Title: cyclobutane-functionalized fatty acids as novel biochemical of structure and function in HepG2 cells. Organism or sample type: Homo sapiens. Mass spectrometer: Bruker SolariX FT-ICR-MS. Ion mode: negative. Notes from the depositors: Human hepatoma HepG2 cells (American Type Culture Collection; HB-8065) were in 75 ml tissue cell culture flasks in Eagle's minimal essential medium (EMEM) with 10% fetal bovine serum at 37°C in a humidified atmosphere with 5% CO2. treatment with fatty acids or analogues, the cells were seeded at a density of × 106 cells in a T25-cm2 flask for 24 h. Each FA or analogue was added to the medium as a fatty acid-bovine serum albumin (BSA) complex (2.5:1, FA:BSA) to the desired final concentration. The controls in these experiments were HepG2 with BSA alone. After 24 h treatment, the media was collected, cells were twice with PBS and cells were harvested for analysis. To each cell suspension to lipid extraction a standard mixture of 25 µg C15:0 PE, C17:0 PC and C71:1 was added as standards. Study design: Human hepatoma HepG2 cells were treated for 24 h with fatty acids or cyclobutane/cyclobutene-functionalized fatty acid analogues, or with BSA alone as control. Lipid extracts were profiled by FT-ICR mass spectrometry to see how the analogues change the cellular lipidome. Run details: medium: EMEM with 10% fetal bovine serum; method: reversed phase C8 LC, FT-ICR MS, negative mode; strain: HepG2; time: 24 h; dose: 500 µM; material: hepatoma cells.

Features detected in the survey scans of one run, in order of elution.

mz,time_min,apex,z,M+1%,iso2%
741.484,26.42,1.3e5,-,-,-
827.084,26.42,1.3e5,-,-,-
842.569,26.45,9.7e4,-,-,-
258.186,26.50,8.2e4,-,-,-
1035.696,26.51,1.2e5,-,-,-
859.668,26.51,8.8e4,-,-,-
344.258,26.53,9.9e4,-,-,-
221.853,26.53,8.0e4,-,-,-
665.578,26.56,1.1e5,-,-,-
832.575,26.57,8.8e4,-,-,-
249.533,26.57,7.2e4,-,-,-
960.670,26.60,1.3e5,-,-,-
981.098,26.60,1.1e5,-,-,-
148.515,26.62,1.3e5,-,-,-
1476.029,26.62,1.1e5,-,-,-
358.771,26.62,6.2e4,-,-,-
148.716,26.63,6.4e4,-,-,-
143.312,26.63,6.3e4,-,-,-
724.513,26.66,1.3e5,-,-,-
819.554,26.66,1.0e5,-,-,-
743.482,26.68,1.0e5,-,-,-
358.258,26.68,9.7e4,-,-,-
264.195,26.68,9.4e4,-,-,-
486.725,26.68,6.1e4,-,-,-
247.524,26.69,9.5e4,-,-,-
667.539,26.69,9.3e4,-,-,-
878.569,26.71,9.1e4,-,-,-
650.525,26.72,1.0e5,-,-,-
258.186,26.72,6.6e4,-,-,-
776.545,26.74,1.1e5,-,-,-
781.539,26.75,1.1e5,-,-,-
1046.703,26.81,1.2e5,-,-,-
735.545,26.81,1.1e5,-,-,-
707.524,26.81,7.9e4,-,-,-
708.600,26.84,1.2e5,-,-,-
358.791,26.84,1.0e5,-,-,-
819.553,26.86,1.1e5,-,-,-
738.492,26.86,9.4e4,-,-,-
725.497,26.89,1.3e5,-,-,-
872.659,26.89,1.2e5,-,-,-
747.523,26.90,1.0e5,-,-,-
807.576,26.92,1.3e5,-,-,-
993.698,26.93,1.1e5,-,-,-
920.702,26.96,1.2e5,-,-,-
1449.048,26.96,1.2e5,-,-,-
844.564,26.96,1.0e5,-,-,-
704.509,26.96,8.8e4,-,-,-
728.508,26.98,1.2e5,-,-,-
1498.019,27.00,1.3e5,-,-,-
858.604,27.03,1.0e5,-,-,-
748.535,27.03,9.8e4,-,-,-
818.443,27.03,9.8e4,-,-,-
858.586,27.03,8.4e4,-,-,-
451.447,27.05,7.9e4,-,-,-
249.532,27.05,6.6e4,-,-,-
818.572,27.08,1.2e5,-,-,-
774.492,27.09,1.1e5,-,-,-
764.506,27.09,1.0e5,-,-,-
790.518,27.11,1.1e5,-,-,-
844.511,27.11,1.0e5,-,-,-
230.881,27.11,7.9e4,-,-,-
902.567,27.11,7.1e4,-,-,-
738.491,27.12,8.8e4,-,-,-
709.595,27.14,1.2e5,-,-,-
1499.011,27.15,1.1e5,-,-,-
692.621,27.15,1.1e5,-,-,-
1565.053,27.17,9.7e4,-,-,-
748.535,27.20,1.0e5,-,-,-
769.505,27.23,1.1e5,-,-,-
153.719,27.23,7.5e4,-,-,-
259.193,27.24,6.3e4,-,-,-
866.525,27.27,9.7e4,-,-,-
700.513,27.27,9.3e4,-,-,-
857.653,27.29,1.0e5,-,-,-
706.620,27.33,1.1e5,-,-,-
279.532,27.36,7.4e4,-,-,-
726.529,27.38,1.1e5,-,-,-
859.668,27.38,1.1e5,-,-,-
838.517,27.42,1.3e5,-,-,-
258.858,27.44,1.2e5,-,-,-
807.575,27.50,1.2e5,-,-,-
1580.076,27.53,1.1e5,-,-,-
768.473,27.56,1.3e5,-,-,-
153.719,27.60,1.1e5,-,-,-
782.551,27.60,1.1e5,-,-,-
743.565,27.60,9.0e4,-,-,-
1554.070,27.62,1.3e5,1,96,-
772.548,27.62,9.9e4,-,-,-
789.529,27.63,1.0e5,-,-,-
371.780,27.65,8.4e4,-,-,-
796.558,27.66,1.1e5,-,-,-
512.745,27.66,8.7e4,-,-,-
148.515,27.66,8.0e4,-,-,-
741.511,27.68,7.6e4,-,-,-
768.449,27.69,1.0e5,-,-,-
838.518,27.71,1.3e5,-,-,-
371.265,27.71,9.4e4,-,-,-
1516.055,27.77,1.2e5,-,-,-
267.531,27.78,5.6e4,-,-,-
858.595,27.80,1.3e5,-,-,-
